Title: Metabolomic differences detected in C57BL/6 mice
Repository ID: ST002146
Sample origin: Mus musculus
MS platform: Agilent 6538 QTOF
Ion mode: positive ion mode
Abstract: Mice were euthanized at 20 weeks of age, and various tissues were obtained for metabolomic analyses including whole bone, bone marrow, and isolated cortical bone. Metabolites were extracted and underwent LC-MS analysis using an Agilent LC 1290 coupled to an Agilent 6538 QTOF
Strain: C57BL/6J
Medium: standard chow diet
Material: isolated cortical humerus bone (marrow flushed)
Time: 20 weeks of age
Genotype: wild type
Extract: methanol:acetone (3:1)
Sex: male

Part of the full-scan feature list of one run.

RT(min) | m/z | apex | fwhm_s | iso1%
19.53 | 121.968 | 1.3e3 | 98 | -
19.55 | 1521.952 | 1.4e3 | 286 | 48
19.60 | 132.899 | 3.7e3 | 192 | -
19.60 | 99.998 | 1.5e3 | 14 | -
19.62 | 120.968 | 6.4e3 | 15 | -
19.62 | 112.109 | 1.5e3 | 8 | -
19.64 | 173.928 | 1.2e3 | 16 | -
19.66 | 226.948 | 2.4e3 | 22 | -
19.66 | 133.008 | 1.8e3 | 29 | -
19.66 | 126.965 | 1.7e3 | 18 | -
19.69 | 195.909 | 3.8e3 | 169 | -
19.69 | 120.010 | 1.5e3 | 15 | -
19.73 | 117.931 | 3.9e3 | 169 | -
19.73 | 152.901 | 1.4e3 | 33 | -
19.75 | 217.097 | 3.1e3 | 7 | -
19.78 | 217.949 | 1.2e3 | 12 | -
19.80 | 150.929 | 1.7e3 | 16 | -
19.82 | 114.951 | 2.9e3 | 11 | -
19.82 | 105.008 | 1.5e3 | 35 | -
19.84 | 381.291 | 1.3e3 | 35 | -
19.87 | 149.901 | 2.2e3 | 22 | -
19.87 | 204.884 | 1.8e3 | 31 | -
19.87 | 110.056 | 1.7e3 | 40 | -
19.89 | 100.928 | 9.1e3 | 46 | -
19.89 | 158.972 | 3.2e3 | 40 | -
19.89 | 231.900 | 1.6e3 | 12 | -
19.91 | 190.927 | 1.4e3 | 63 | -
19.94 | 168.951 | 2.5e3 | 29 | -
19.94 | 146.077 | 1.7e3 | 16 | -
19.94 | 99.998 | 1.6e3 | 33 | -
19.96 | 111.940 | 2.0e3 | 22 | -
19.96 | 145.925 | 1.7e3 | 20 | -
19.96 | 167.913 | 1.5e3 | 45 | -
19.96 | 239.234 | 1.4e3 | 76 | -
19.98 | 217.097 | 3.9e3 | 10 | -
19.98 | 321.236 | 1.3e3 | 7 | -
20.00 | 126.961 | 1.7e3 | 54 | -
20.00 | 231.905 | 1.6e3 | 19 | -
20.07 | 220.932 | 1.6e3 | 26 | -
20.07 | 133.008 | 1.4e3 | 30 | -
